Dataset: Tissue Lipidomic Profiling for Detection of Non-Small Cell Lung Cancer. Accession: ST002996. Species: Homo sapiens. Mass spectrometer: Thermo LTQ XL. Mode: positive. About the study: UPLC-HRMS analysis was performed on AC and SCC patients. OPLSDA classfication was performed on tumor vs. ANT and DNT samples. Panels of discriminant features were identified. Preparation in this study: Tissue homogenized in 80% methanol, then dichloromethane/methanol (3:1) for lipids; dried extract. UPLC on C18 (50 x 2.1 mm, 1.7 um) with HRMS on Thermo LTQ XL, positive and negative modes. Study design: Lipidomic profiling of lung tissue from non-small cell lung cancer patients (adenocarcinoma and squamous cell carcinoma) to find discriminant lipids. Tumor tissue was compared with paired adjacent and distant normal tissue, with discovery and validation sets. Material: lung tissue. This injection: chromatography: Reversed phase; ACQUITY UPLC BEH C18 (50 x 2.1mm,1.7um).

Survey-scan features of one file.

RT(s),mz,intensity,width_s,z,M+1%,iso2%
304,814.601,2.1e6,15,-,-,-
304,756.609,2.0e6,13,-,-,-
304,515.425,1.8e6,8,-,-,-
304,147.113,1.7e6,8,-,-,-
304,132.065,1.7e6,10,-,-,-
304,206.046,1.7e6,10,-,-,-
304,555.170,1.7e6,9,-,-,-
304,698.555,1.5e6,14,-,-,-
304,546.487,1.3e6,19,-,-,-
304,816.538,1.0e6,15,-,-,-
304,716.492,7.6e5,15,-,-,-
304,659.484,7.4e5,11,-,-,-
305,834.527,5.1e6,14,1,66,-
305,381.079,4.5e6,16,-,-,-
305,118.086,3.8e6,55,-,-,-
305,844.522,3.7e6,9,1,62,28
305,697.500,3.3e6,9,-,-,-
305,720.539,2.9e6,7,-,-,-
305,854.566,2.6e6,12,-,-,-
305,848.577,2.6e6,9,-,-,-
305,615.382,2.6e6,9,-,-,-
305,819.513,2.6e6,9,1,52,-
305,422.303,2.3e6,45,1,29,-
305,148.060,2.2e6,10,-,-,-
305,697.526,2.0e6,10,1,33,-
305,815.603,2.0e6,7,-,-,-
305,793.499,1.9e6,9,-,-,-
305,150.076,1.6e6,9,-,-,-
305,864.573,1.5e6,17,1,61,-
305,378.334,1.4e6,10,-,-,-
305,140.068,1.4e6,10,-,-,-
305,201.639,1.4e6,14,-,-,-
305,777.456,1.3e6,9,-,-,-
305,736.584,1.2e6,17,-,-,-
305,204.123,1.2e6,12,-,-,-
305,843.514,1.2e6,14,-,-,-
305,130.050,1.1e6,9,-,-,-
305,725.530,1.0e6,11,-,-,-
305,813.582,1.0e6,21,-,-,-
305,677.585,1.0e6,9,-,-,-
305,227.103,9.8e5,7,-,-,-
305,414.430,9.7e5,16,-,-,-
305,305.101,9.1e5,10,-,-,-
305,568.402,8.8e5,6,-,-,-
305,367.121,8.6e5,12,-,-,-
305,201.890,6.6e5,12,-,-,-
305,340.358,6.5e5,7,-,-,-
306,751.545,5.2e6,18,-,-,-
306,864.622,3.3e6,11,1,67,-
306,762.504,2.9e6,13,-,-,-
306,104.071,2.7e6,11,-,-,-
306,180.086,2.6e6,9,-,-,-
306,162.112,2.0e6,15,-,-,-
306,312.146,1.6e6,8,-,-,-
306,671.485,1.6e6,9,1,46,-
306,617.514,1.4e6,36,-,-,-
306,156.077,1.4e6,11,-,-,-
306,735.587,1.3e6,26,-,-,-
306,768.493,1.2e6,16,-,-,-
306,813.617,1.0e6,27,-,-,-
306,614.385,8.9e5,6,-,-,-
306,144.065,8.0e5,12,-,-,-
306,709.572,6.8e5,8,-,-,-
307,442.400,4.4e6,20,1,26,-
307,881.514,3.5e6,7,1,55,-
307,144.102,3.4e6,55,-,-,-
307,494.565,2.0e6,14,-,-,-
307,838.603,2.0e6,10,1,54,-
307,734.570,1.7e6,19,-,-,-
307,821.528,1.2e6,11,1,66,-
307,343.295,1.2e6,29,-,-,-
307,806.670,1.2e6,10,-,-,-
307,761.551,1.1e6,16,-,-,-
307,681.577,9.5e5,13,-,-,-
307,762.599,9.3e5,13,-,-,-
307,104.107,9.3e5,12,-,-,-
308,859.532,4.9e6,10,1,49,-
308,838.558,3.4e6,13,1,43,-
308,496.472,3.1e6,8,1,27,-
308,383.330,3.1e6,23,-,-,-
308,478.462,2.7e6,8,1,41,-
308,649.520,2.3e6,9,-,-,-
308,518.454,2.2e6,7,-,-,-
308,236.149,2.0e6,20,-,-,-
308,806.489,1.8e6,13,-,-,-
308,652.549,1.8e6,25,-,-,-
308,727.510,1.4e6,14,-,-,-
308,760.548,1.4e6,15,-,-,-
308,811.485,1.2e6,13,-,-,-
308,189.136,9.7e5,22,-,-,-
308,753.591,8.9e5,7,-,-,-
308,195.135,8.4e5,8,-,-,-
309,752.557,4.4e6,17,1,47,13
309,576.496,1.7e6,13,-,-,-
309,1053.656,7.6e5,13,-,-,-
309,265.252,6.5e5,20,-,-,-
310,125.000,3.2e6,19,-,-,-
310,554.514,2.3e6,10,1,40,-
310,812.614,2.0e6,23,-,-,-
310,729.583,1.8e6,13,-,-,-
310,172.387,1.6e6,10,-,-,-
310,690.053,1.0e6,7,-,-,-
310,720.495,1.0e6,10,-,-,-
310,290.269,9.8e5,10,-,-,-
310,284.331,8.5e5,20,-,-,-
310,119.107,7.6e5,44,-,-,-
310,172.638,7.1e5,8,-,-,-
310,319.303,6.3e5,10,-,-,-
312,429.372,4.8e6,42,1,36,-
312,536.503,2.6e6,10,1,33,-
312,159.042,2.0e6,20,-,-,-
312,185.057,1.7e6,24,-,-,-
312,719.628,1.4e6,44,1,51,-
312,856.639,9.8e5,42,-,-,-
312,836.613,9.1e5,10,-,-,-
312,261.242,6.1e5,30,-,-,-
313,738.542,2.5e6,9,1,41,-
313,688.489,1.2e6,14,-,-,-
313,136.087,9.5e5,28,-,-,-
313,860.638,8.3e5,12,-,-,-
313,114.066,6.8e5,48,-,-,-
313,653.551,6.4e5,18,-,-,-
313,360.362,5.7e5,14,-,-,-
314,747.599,3.1e6,11,1,39,-
314,814.570,2.0e6,6,-,-,-
314,886.551,1.9e6,27,-,-,-
314,755.542,1.8e6,16,-,-,-
314,523.472,1.5e6,8,-,-,-
314,627.525,1.4e6,8,-,-,-
314,762.563,7.9e5,13,-,-,-
314,285.298,6.7e5,38,-,-,-
314,137.071,5.4e5,18,-,-,-
315,230.248,7.8e5,41,-,-,-
315,304.300,6.9e5,42,-,-,-
316,784.511,4.2e6,26,1,49,-
316,754.596,1.6e6,12,1,48,-
316,297.242,5.9e5,39,-,-,-
316,888.559,5.6e5,22,-,-,-
317,664.526,2.1e6,9,1,53,-
317,195.639,1.7e6,13,-,-,-
317,872.616,1.5e6,8,-,-,-
317,840.621,1.4e6,11,1,48,-
317,907.528,1.0e6,14,-,-,-
317,195.890,8.3e5,13,-,-,-
319,146.165,1.9e6,44,-,-,-
319,904.580,1.5e6,24,-,-,-
319,522.488,8.4e5,21,-,-,-
319,388.393,8.0e5,50,-,-,-
319,312.362,7.3e5,49,-,-,-
319,466.534,6.6e5,12,-,-,-
319,104.107,6.2e5,15,-,-,-
319,384.334,5.6e5,9,-,-,-
320,782.666,1.7e6,7,-,-,-
320,258.131,1.1e6,28,-,-,-
320,797.587,8.0e5,28,-,-,-
320,781.981,7.9e5,14,-,-,-
320,186.044,6.9e5,31,-,-,-
320,148.087,6.1e5,33,-,-,-
320,160.181,5.6e5,28,-,-,-
320,123.092,4.5e5,13,-,-,-
321,820.523,2.0e6,21,-,-,-
321,123.055,8.9e5,44,-,-,-
321,504.477,7.9e5,20,-,-,-
321,783.176,7.0e5,13,-,-,-
321,642.516,6.3e5,14,-,-,-
321,387.289,5.5e5,7,-,-,-
321,1147.670,4.8e5,12,-,-,-
321,270.242,4.4e5,11,-,-,-
322,549.487,4.5e6,21,1,38,14
322,816.589,3.9e6,13,1,53,-
322,453.325,1.7e6,44,-,-,-
322,226.180,1.1e6,153,-,-,-
322,650.534,9.7e5,11,-,-,-
322,636.496,9.4e5,17,-,-,-
322,849.580,9.3e5,11,-,-,-
322,871.624,7.4e5,16,-,-,-
322,194.117,6.0e5,23,-,-,-
322,229.227,5.1e5,13,-,-,-
322,671.565,4.3e5,9,-,-,-
323,882.600,1.4e6,12,1,72,-
323,172.206,1.3e6,39,-,-,-
323,800.543,1.2e6,17,-,-,-
323,760.584,9.5e5,11,1,61,-
323,163.098,7.4e5,46,-,-,-
323,330.337,6.6e5,14,-,-,-
323,134.071,6.6e5,39,-,-,-
323,753.591,6.3e5,11,-,-,-
323,170.117,5.8e5,19,-,-,-
324,130.159,1.8e6,42,-,-,-
324,717.581,1.1e6,18,-,-,-
324,644.545,7.9e5,11,-,-,-
324,125.071,7.4e5,41,-,-,-
324,851.596,7.1e5,19,-,-,-
324,823.546,5.6e5,13,-,-,-
324,712.572,5.5e5,12,-,-,-
324,724.538,5.3e5,16,-,-,-
324,158.154,5.0e5,29,-,-,-
324,113.071,4.2e5,14,-,-,-
326,788.544,5.4e6,14,1,53,31
326,714.506,3.6e6,28,-,-,-
326,102.128,3.5e6,40,-,-,-
326,124.087,2.6e6,44,-,-,-
326,778.573,1.3e6,45,-,-,-
326,651.537,8.3e5,28,-,-,-
326,928.588,5.8e5,17,-,-,-
326,360.150,5.4e5,32,-,-,-
326,693.550,4.8e5,13,-,-,-
326,149.082,4.1e5,22,-,-,-
326,793.498,4.1e5,7,-,-,-
327,852.558,3.6e6,24,1,46,-
327,885.548,3.0e6,27,-,-,-
327,771.515,1.7e6,16,-,-,-
327,122.071,1.2e6,45,-,-,-
327,816.633,1.1e6,8,-,-,-
327,214.180,9.4e5,48,-,-,-
327,195.123,8.2e5,40,-,-,-
327,608.546,6.1e5,5,-,-,-
327,457.277,5.9e5,34,-,-,-
327,630.618,4.8e5,21,-,-,-
327,387.180,3.7e5,10,-,-,-
327,838.632,3.6e5,6,-,-,-
327,100.285,3.5e5,6,-,-,-
328,623.385,1.1e6,9,1,49,-
328,721.502,1.1e6,21,-,-,-
328,366.139,1.0e6,13,-,-,-
328,386.353,6.2e5,30,-,-,-
328,883.530,4.6e5,9,-,-,-
328,433.367,4.0e5,13,-,-,-
328,211.169,3.6e5,9,-,-,-
329,861.548,4.1e6,15,1,51,-
329,534.488,1.4e6,9,1,37,-
329,692.546,8.6e5,27,-,-,-
329,146.980,8.6e5,38,-,-,-
329,173.117,6.2e5,37,-,-,-
329,128.071,5.8e5,40,-,-,-
329,191.070,3.6e5,9,-,-,-
330,797.530,1.4e6,13,1,71,-
330,116.144,9.1e5,41,-,-,-
330,354.336,8.5e5,39,-,-,-
330,552.498,7.6e5,13,-,-,-
330,150.102,6.8e5,15,-,-,-
330,560.503,3.6e5,8,-,-,-
332,814.559,5.3e6,15,1,58,-
332,443.420,1.5e6,34,-,-,-
332,429.404,1.2e6,37,-,-,-
332,715.546,5.0e5,7,-,-,-
334,810.527,5.5e6,33,1,54,-
334,607.391,4.7e6,12,1,42,-
334,102.092,4.3e6,27,-,-,-
334,103.112,3.9e6,55,-,-,-
334,840.574,1.6e6,33,-,-,-
334,624.417,1.6e6,10,1,50,-
334,709.644,1.4e6,37,-,-,-
334,697.500,9.0e5,25,-,-,-
334,152.082,4.2e5,12,-,-,-
334,144.175,3.5e5,12,-,-,-
335,772.525,5.7e6,13,-,-,-
335,228.196,2.5e6,41,-,-,-
335,836.540,2.1e6,23,1,46,-
335,822.528,1.4e6,17,-,-,-
335,665.443,9.9e5,9,-,-,-
335,734.496,7.8e5,31,-,-,-
335,291.216,7.4e5,41,-,-,-
335,398.232,6.9e5,28,-,-,-
335,362.326,6.8e5,40,-,-,-
335,609.507,6.7e5,9,-,-,-
335,842.627,5.6e5,12,-,-,-
335,677.583,5.1e5,25,-,-,-
335,271.227,4.7e5,13,-,-,-
335,629.373,3.6e5,6,-,-,-
336,200.164,1.0e6,24,-,-,-
336,391.284,7.3e5,34,-,-,-
336,136.021,6.9e5,39,-,-,-
336,269.211,6.7e5,45,-,-,-
336,294.243,4.9e5,7,-,-,-
336,156.102,4.8e5,12,-,-,-
336,654.565,4.7e5,9,-,-,-
336,267.195,4.1e5,12,-,-,-
336,546.488,4.0e5,10,-,-,-
336,175.148,3.8e5,12,-,-,-
337,787.531,2.9e6,27,-,-,-
337,762.509,1.4e6,25,1,42,-
337,278.248,5.9e5,19,-,-,-
337,254.248,5.4e5,17,-,-,-
337,746.589,4.9e5,18,-,-,-
337,638.433,4.8e5,12,-,-,-
337,469.436,4.6e5,8,-,-,-
337,737.610,4.4e5,10,-,-,-
337,104.115,4.3e5,12,-,-,-
338,270.315,1.2e6,41,-,-,-
338,696.495,1.2e6,8,-,-,-
338,1170.665,8.5e5,10,-,-,-
338,769.500,8.5e5,15,-,-,-
338,591.498,6.7e5,19,-,-,-
338,473.265,5.5e5,32,-,-,-
338,338.277,4.8e5,13,-,-,-
338,536.504,4.8e5,8,-,-,-
338,845.676,4.4e5,7,-,-,-
340,275.258,1.0e6,62,-,-,-
340,878.618,8.5e5,17,-,-,-
340,385.273,8.1e5,18,-,-,-
340,502.293,5.2e5,17,-,-,-
341,747.516,4.7e6,15,1,53,-
341,171.149,1.0e6,56,-,-,-
341,1006.665,8.6e5,8,-,-,-
341,360.362,6.8e5,20,-,-,-
341,844.606,6.7e5,10,-,-,-
341,681.480,5.7e5,18,-,-,-
342,864.560,1.9e6,15,-,-,-
342,201.639,1.7e6,12,-,-,-
342,644.492,1.6e6,12,1,34,-
342,865.622,1.5e6,9,-,-,-
342,820.584,1.4e6,17,-,-,-
342,660.592,9.8e5,12,-,-,-
342,631.492,8.9e5,33,-,-,-
342,807.201,8.8e5,9,-,-,-
342,566.551,8.2e5,12,-,-,-
342,736.608,8.1e5,25,-,-,-
342,201.890,8.1e5,15,-,-,-
342,710.648,7.5e5,24,-,-,-
342,1171.673,7.0e5,8,-,-,-
342,671.527,7.0e5,9,-,-,-
342,568.303,6.4e5,13,-,-,-
342,632.497,6.1e5,16,-,-,-
342,753.523,5.3e5,20,-,-,-
342,715.543,5.0e5,8,-,-,-
343,544.456,2.5e6,10,1,36,-
343,692.578,1.6e6,11,1,39,-
343,415.389,1.2e6,27,-,-,-
343,726.506,6.6e5,9,-,-,-
345,773.530,5.0e6,20,1,41,15
345,844.523,3.7e6,13,1,56,-
345,854.567,2.7e6,12,1,58,-
345,716.556,1.8e6,18,1,51,-
345,693.548,7.2e5,7,-,-,-
345,275.277,7.1e5,28,-,-,-
345,155.106,6.9e5,39,-,-,-
345,387.179,6.8e5,11,-,-,-
345,535.435,6.6e5,6,-,-,-
345,683.523,5.3e5,17,-,-,-
345,125.107,4.9e5,16,-,-,-
345,170.117,4.4e5,11,-,-,-
345,580.577,4.4e5,11,-,-,-
345,110.072,4.0e5,16,-,-,-
346,670.561,2.4e6,11,1,59,-
346,742.572,2.0e6,10,1,57,-
346,556.530,1.1e6,9,-,-,-
346,675.516,1.0e6,9,-,-,-
346,643.529,9.3e5,11,-,-,-
346,445.367,9.3e5,12,-,-,-
346,749.526,8.8e5,11,-,-,-
346,669.549,5.5e5,19,-,-,-
346,342.308,4.6e5,12,-,-,-
348,1194.816,2.7e6,7,1,77,-
348,532.470,1.9e6,5,-,-,-
348,664.457,1.3e6,39,-,-,-
349,786.527,5.5e6,25,-,-,-
349,750.566,5.4e6,9,1,31,-
349,890.575,1.6e6,18,1,67,-
349,627.532,1.2e6,12,-,-,-
349,261.242,6.7e5,7,-,-,-
351,728.520,5.1e6,16,-,-,-
351,742.531,2.7e6,28,-,-,-
351,613.520,1.4e6,9,-,-,-
351,761.628,1.0e6,11,-,-,-
351,619.530,9.7e5,16,-,-,-
352,215.164,5.9e5,45,-,-,-
354,703.065,4.4e6,16,-,-,-
354,704.069,3.6e6,16,1,35,-
354,685.565,2.4e6,13,-,-,-
354,704.496,2.4e6,16,-,-,-
354,176.142,2.2e6,16,-,-,-
354,764.592,1.5e6,9,-,-,-
354,722.546,1.5e6,10,2,101,-
354,140.010,7.6e5,16,-,-,-
354,311.314,6.5e5,11,-,-,-
355,704.630,4.6e6,15,-,-,-
355,703.054,3.0e6,11,-,-,-
355,176.632,9.9e5,13,-,-,-
355,176.393,6.1e5,10,-,-,-
356,184.067,8.5e5,18,-,-,-
356,701.239,7.8e5,9,-,-,-
357,703.492,5.6e6,17,-,-,-
360,704.082,4.4e6,11,-,-,-
360,703.083,1.9e6,15,-,-,-
360,729.522,1.7e6,17,-,-,-
361,776.581,5.4e6,12,1,47,-
361,738.507,3.1e6,13,1,47,-
361,844.614,3.0e6,11,1,61,-
361,721.582,2.9e6,12,1,67,-
361,521.512,1.7e6,29,-,-,-
361,798.529,1.5e6,22,-,-,-
363,159.042,3.6e6,29,-,-,-
363,361.273,2.3e6,27,-,-,-
363,659.523,1.9e6,10,-,-,-
363,643.527,1.3e6,9,-,-,-
364,226.120,1.4e6,15,-,-,-
364,841.623,1.4e6,16,-,-,-
364,184.078,1.0e6,18,-,-,-
366,768.585,2.7e6,23,1,51,-
